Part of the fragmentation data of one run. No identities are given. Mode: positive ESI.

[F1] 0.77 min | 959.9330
157.083	79
272.088	33
458.384	93
739.680	100
860.656	43
860.785	100
861.999	30

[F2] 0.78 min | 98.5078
84.432	15
87.231	15
90.523	100
98.507	10

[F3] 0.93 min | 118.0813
78.899	4
118.084	100

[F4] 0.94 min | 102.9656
84.959	100
88.022	38
88.523	32
89.139	12
90.524	36
97.025	4

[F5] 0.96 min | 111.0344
74.973	48
79.021	84
88.022	83
97.028	100

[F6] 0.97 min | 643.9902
175.058	100
360.925	48
389.812	67
439.835	80
463.892	42
522.828	97
553.779	98
565.779	54

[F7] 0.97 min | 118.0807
84.954	100

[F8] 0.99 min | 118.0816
81.266	4
118.085	100

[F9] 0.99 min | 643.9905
102.862	14
233.088	77
386.907	34
439.843	64
443.844	55
450.821	17
496.692	55
520.814	35
546.775	26
573.432	100
622.538	17

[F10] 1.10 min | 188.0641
115.975	15
118.062	100
143.998	96
144.078	55
150.968	44
171.965	77

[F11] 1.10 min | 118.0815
99.001	26
118.084	100

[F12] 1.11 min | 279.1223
113.892	33
114.146	58
116.072	100
136.079	90
149.018	58
186.027	91
205.102	71
214.915	39
218.116	53
247.089	26
256.952	35
257.931	78
261.930	88
262.107	58

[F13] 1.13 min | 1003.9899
472.919	6
545.969	7
590.907	4
603.755	8
630.721	6
645.868	4
677.979	5
812.702	4
825.222	6
841.556	7
909.111	6
922.012	17
943.996	100
944.992	18

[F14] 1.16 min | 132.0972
86.097	100

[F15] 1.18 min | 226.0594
170.015	29
184.973	59
185.978	58
191.939	53
198.956	35
201.978	44
207.984	100

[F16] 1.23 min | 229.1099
84.043	50
86.102	54
91.058	28
116.068	51
118.088	35
144.990	8
155.115	27
183.113	100
192.972	35

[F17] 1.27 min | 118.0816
84.958	81
87.043	100

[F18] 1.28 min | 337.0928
217.258	25
259.307	25
282.909	99
317.091	100
317.193	93
335.125	80

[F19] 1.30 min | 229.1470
100.051	7
116.069	100
130.007	23
183.095	28
188.974	26
191.918	37
201.003	7
211.989	24
212.932	27
217.068	12
217.250	22

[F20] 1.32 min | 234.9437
185.901	100
191.944	97
209.948	71

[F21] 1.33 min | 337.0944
117.088	86
136.074	61
188.080	66
211.954	18
224.893	94
247.049	30
278.949	100
282.885	59
313.202	11
315.044	74
317.200	64
320.904	65
321.210	62

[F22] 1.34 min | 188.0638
102.992	7
117.918	5
118.064	25
142.071	31
142.992	28
143.997	24
146.058	100
146.995	20
147.060	44
147.985	7
162.003	20
169.084	22
170.057	23
170.982	23

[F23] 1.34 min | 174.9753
115.092	38
138.965	44
145.065	60
146.027	46
156.973	87
157.100	65
157.974	50
158.006	100
158.964	48
159.100	58

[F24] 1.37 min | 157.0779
124.967	88
125.002	100
138.989	70

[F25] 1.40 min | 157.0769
102.970	21
124.970	33
142.983	100

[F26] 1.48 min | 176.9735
83.084	20
106.989	13
108.955	15
115.986	22
136.068	17
154.083	11
157.998	23
158.961	22
159.969	20
176.977	100

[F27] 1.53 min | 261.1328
86.097	24
132.100	35
139.017	28
157.083	33
193.002	23
201.051	23
243.038	34
245.062	27
261.134	100

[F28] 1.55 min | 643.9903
245.891	19
368.883	72
446.868	72
453.944	78
509.735	53
518.825	71
521.111	66
557.739	30
565.287	18
565.945	80
566.060	53
602.198	100
621.611	71

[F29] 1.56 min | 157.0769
102.969	74
138.989	73
142.983	100
146.104	15
153.846	15

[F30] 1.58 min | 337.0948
267.161	65
274.889	21
292.928	70
293.915	78
297.928	100
303.019	96
307.143	88
308.921	65
310.780	39
313.305	50
319.284	93
320.928	63
325.789	19
329.198	34

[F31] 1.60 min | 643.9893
292.941	54
341.385	100
386.104	44
388.809	54
389.855	20
428.821	59
498.800	22
547.270	63
557.890	78
559.090	41
601.200	72
610.790	92
642.017	36

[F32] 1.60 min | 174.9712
113.844	4
120.952	12
124.999	18
138.972	14
151.969	25
156.957	27
174.971	100

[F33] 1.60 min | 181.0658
111.966	37
117.093	14
125.987	46
131.973	28
141.960	33
149.021	20
149.938	26
157.971	57
159.968	100
163.001	85
175.980	45

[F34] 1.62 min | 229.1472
86.094	19
87.097	20
116.069	100
117.069	25
182.949	21
186.956	20
211.978	14
213.125	30
229.151	79

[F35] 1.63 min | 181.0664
113.967	16
124.047	11
144.995	12
145.952	17
152.991	15
159.967	26
176.982	12
181.069	100

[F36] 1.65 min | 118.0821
87.911	3
96.530	19
97.988	15
106.500	20
118.085	100

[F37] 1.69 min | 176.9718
106.991	47
124.999	59
159.967	100

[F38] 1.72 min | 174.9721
106.992	48
140.956	29
143.053	26
156.974	100
157.956	28
157.994	27
163.961	42
170.959	24

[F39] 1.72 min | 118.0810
90.870	3
99.954	11
118.085	100

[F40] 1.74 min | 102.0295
84.957	23
88.021	100
97.024	35
99.530	67

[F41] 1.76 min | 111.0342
87.002	88
90.011	47
97.029	100
99.011	9
108.016	51

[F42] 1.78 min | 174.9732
124.999	58
143.083	55
152.996	43
156.972	38
156.993	100
158.006	77

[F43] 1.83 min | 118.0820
100.075	100
111.080	23

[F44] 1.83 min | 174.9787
82.939	18
113.026	22
124.999	20
125.976	25
130.038	18
138.951	14
143.014	10
143.981	16
149.047	19
150.014	20
156.972	21
174.978	100

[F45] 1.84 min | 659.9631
265.141	98
292.100	63
313.964	73
353.831	77
367.925	74
460.127	47
472.827	56
492.721	81
493.779	42
507.778	100
518.806	69
583.481	82
624.766	81
648.743	43

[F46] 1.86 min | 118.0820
101.028	16
118.085	100

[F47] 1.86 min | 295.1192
120.079	100
176.079	7
198.960	28
215.929	20
225.042	24
232.094	25
247.086	12
248.955	35
295.123	48

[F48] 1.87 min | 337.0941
193.990	23
221.130	27
224.892	20
246.178	13
272.884	39
274.873	18
335.107	23
335.166	100
335.266	4

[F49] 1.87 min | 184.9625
84.957	80
92.046	5
123.113	25
124.037	28
130.963	30
141.954	22
144.010	30
148.981	27
161.991	5
166.988	100
174.980	19

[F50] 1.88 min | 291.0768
107.073	23
123.042	100
124.059	18
137.057	29
139.039	93
147.045	31
161.133	22
179.065	18
207.065	84
207.097	19
208.065	24
214.902	21
242.904	25
249.091	21

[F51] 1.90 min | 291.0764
123.043	30
124.043	8
139.038	100
140.043	17
143.047	17
153.055	16
167.030	19
181.056	11
205.908	20
233.004	23
251.039	14
285.913	24

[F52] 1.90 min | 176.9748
113.070	53
125.004	58
141.961	56
142.982	41
154.001	62
158.012	63
158.960	100
159.075	55
161.091	23
174.968	98

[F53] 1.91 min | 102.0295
79.018	60
84.958	52
88.023	100
97.027	65

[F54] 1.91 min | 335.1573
169.004	87
169.795	16
285.970	94
286.151	43
296.872	64
303.101	100
327.177	59
333.240	67

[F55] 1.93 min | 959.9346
291.084	35
365.965	62
586.717	26
621.564	57
658.390	52
781.872	80
792.048	100
817.018	47
825.945	33
833.778	60
850.842	25
888.963	28
891.370	25
957.985	34

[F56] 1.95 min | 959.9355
204.115	53
312.865	45
342.931	76
503.843	55
529.708	100
599.879	39
599.944	59
614.237	75
706.783	68
750.689	75
800.806	41
814.812	82
954.641	33
958.033	29

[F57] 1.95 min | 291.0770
119.052	35
121.026	29
123.046	78
124.046	33
127.041	45
139.038	100
161.055	62
165.056	45
207.058	78
235.085	28
238.922	33
240.056	43
249.076	32
271.019	26

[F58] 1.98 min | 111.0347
76.428	5
88.023	50
90.524	47
98.511	51
99.530	100
107.514	20
108.536	63

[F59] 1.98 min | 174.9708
144.162	18
145.048	100
156.963	93
170.048	85

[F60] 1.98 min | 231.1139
99.079	78
115.008	91
141.883	17
165.004	67
185.015	70
191.031	79
207.085	17
212.957	75
218.063	100

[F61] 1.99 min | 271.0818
96.085	11
139.086	7
183.074	21
184.955	11
190.037	7
196.923	14
209.082	8
229.081	100
234.947	25
235.942	14
253.995	11
254.956	8
269.128	9
269.246	7

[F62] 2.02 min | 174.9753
106.989	18
131.975	43
167.027	40
174.971	100

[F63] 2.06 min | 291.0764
107.087	5
123.043	52
139.037	100
140.041	10
147.043	20
153.041	5
163.039	8
165.054	39
166.059	8
179.067	17
181.044	6
207.067	10
272.889	5
273.083	16

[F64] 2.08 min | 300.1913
89.059	17
133.082	11
165.019	11
177.106	10
177.130	8
200.100	12
222.944	9
239.143	7
252.283	2
254.140	2
282.195	14
283.176	100
284.169	8
285.049	11

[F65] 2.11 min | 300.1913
91.075	10
129.062	14
133.083	13
177.113	10
209.867	3
239.134	7
248.935	8
261.042	8
280.907	8
283.178	100
284.182	45

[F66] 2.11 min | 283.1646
89.057	88
133.084	100
137.057	56
207.148	93
234.894	96
239.155	74
247.979	86
253.919	81
255.026	45
263.904	56
265.076	99
265.155	83
265.920	75
281.244	61

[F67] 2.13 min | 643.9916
233.069	55
294.059	79
377.202	76
442.952	31
461.890	72
500.172	64
542.703	100
543.626	19
566.265	17
598.385	75
615.921	32
616.769	38
626.532	65
641.991	60

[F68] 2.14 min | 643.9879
324.875	100
435.207	63
435.948	50
477.810	79
479.886	67
507.183	64
541.167	75
544.831	71
556.274	60
562.212	58
584.753	48
593.188	63
600.128	50
634.553	55

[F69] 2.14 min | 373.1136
163.821	13
199.191	100
223.096	33
259.116	59
320.871	12
323.814	74
325.107	43
329.190	38
350.380	50
356.181	39
357.210	45
370.978	44
371.122	92
371.240	35

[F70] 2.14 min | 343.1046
180.965	77
183.110	100
193.048	71
215.005	47
216.116	32
238.141	53
306.868	72
306.923	59
307.191	62
323.095	77
326.015	56
341.284	32

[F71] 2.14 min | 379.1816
171.144	27
199.134	100
249.903	29
250.063	17
251.149	14
270.065	19
272.885	16
315.899	15
318.228	87
337.884	17
342.082	23
358.908	15
370.906	19
377.100	21

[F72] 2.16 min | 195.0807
135.040	13
137.074	17
138.065	100
139.039	24
139.071	19
149.000	23
158.963	17
171.029	21
175.983	20
176.975	60
177.082	18
177.980	31

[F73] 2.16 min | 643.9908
137.060	74
139.035	55
352.054	94
358.444	100
373.118	42
402.913	60
436.139	49
497.800	47
535.806	46
546.307	71
566.804	45
602.026	53
641.453	36
642.223	59

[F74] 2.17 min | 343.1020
157.084	43
248.027	32
267.051	42
275.084	27
301.140	100
331.101	30

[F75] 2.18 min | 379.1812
173.119	4
181.047	4
182.058	5
185.129	4
199.133	41
200.142	8
252.057	5
256.879	4
298.934	4
317.114	5
318.228	100
319.229	20
334.895	6
377.263	4

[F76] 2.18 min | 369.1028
139.051	72
167.116	71
205.067	100
214.988	81
226.119	61
227.096	67
288.931	39
309.166	61
314.846	59
323.223	42
340.071	86
342.369	66
349.862	53
367.209	61

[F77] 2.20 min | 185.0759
106.960	84
110.041	49
132.964	68
139.040	92
153.052	98
162.013	84
167.009	90
170.055	100
177.976	68

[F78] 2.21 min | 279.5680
169.047	19
184.068	19
185.081	85
187.037	20
190.016	23
191.067	18
204.068	20
219.019	24
221.026	24
255.057	20
259.063	22
268.067	100
268.174	21
277.056	21

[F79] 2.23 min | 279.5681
169.050	14
170.057	25
185.077	58
194.941	14
209.077	16
210.889	15
211.054	16
219.061	16
232.060	13
259.058	30
261.062	18
268.069	100
268.200	13
277.083	54

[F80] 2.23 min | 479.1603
166.065	24
167.066	24
185.082	68
194.049	38
197.081	55
209.079	100
227.096	34
251.093	54
281.104	79
282.107	24
299.113	34
300.153	34
337.845	25
342.111	24

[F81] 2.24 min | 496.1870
155.062	19
185.081	100
209.077	11
223.098	10
247.056	12
263.091	9
281.097	43
299.117	18
317.125	18
318.119	10
319.085	10
331.150	10
365.302	11
405.001	10

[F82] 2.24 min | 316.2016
115.038	21
160.060	27
182.055	48
185.082	28
197.081	84
209.078	51
227.091	67
235.092	26
236.065	56
246.910	27
251.093	85
263.088	38
281.104	100
296.933	21

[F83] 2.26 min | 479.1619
133.066	9
178.060	12
182.054	18
185.081	100
194.059	12
197.080	42
209.083	46
210.120	10
227.089	42
235.099	17
251.090	24
281.100	27
299.113	20
350.857	9

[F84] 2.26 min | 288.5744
110.981	21
124.989	23
166.983	25
170.053	27
172.975	23
183.067	31
185.079	24
218.008	21
229.070	23
255.035	30
259.055	21
262.046	32
268.067	100
277.070	25

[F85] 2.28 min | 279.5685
156.020	12
177.004	14
183.067	18
185.081	85
207.018	24
221.080	11
221.118	14
227.084	10
230.044	10
233.036	11
259.065	29
259.195	11
268.067	100
277.073	44

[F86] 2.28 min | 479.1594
133.050	37
178.074	26
184.072	29
185.081	98
194.057	69
197.081	57
209.082	100
227.091	63
251.091	41
263.091	26
281.102	73
282.108	29
311.110	23
317.114	22

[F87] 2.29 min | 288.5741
98.978	21
124.992	22
130.107	25
167.067	24
169.023	33
180.070	23
186.080	23
231.003	22
232.065	40
241.070	29
261.026	24
268.072	100
277.074	54
279.071	27

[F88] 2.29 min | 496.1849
115.038	12
154.062	16
163.042	12
170.058	12
185.081	100
197.080	17
209.079	33
223.048	14
227.091	27
228.092	14
251.096	23
281.109	20
318.131	13
403.083	17

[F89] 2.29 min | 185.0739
84.958	92
125.984	85
126.126	98
137.007	20
142.982	76
153.056	100
153.078	80
154.061	81
161.004	91
166.961	74

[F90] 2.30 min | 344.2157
89.056	4
133.085	15
166.088	2
177.111	5
214.112	3
221.139	4
246.134	3
250.939	2
274.079	3
283.175	4
310.195	3
312.072	3
327.201	100
328.206	17

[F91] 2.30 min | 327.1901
89.069	48
107.067	37
133.086	88
156.058	47
177.109	100
213.195	45
222.140	30
227.020	34
255.013	41
265.137	51
307.187	31
308.915	28
309.189	40
311.082	52

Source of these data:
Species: Homo sapiens
Instrument: maXis
Study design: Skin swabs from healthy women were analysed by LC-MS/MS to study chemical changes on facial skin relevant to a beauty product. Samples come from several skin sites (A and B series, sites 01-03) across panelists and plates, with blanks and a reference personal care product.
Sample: material: facial skin swab; method: C18 reverse phase, ESI positive, maXis; extract: ethanol-water 1:1; clinical group: healthy
Dataset: Shiseido skin samples
Repository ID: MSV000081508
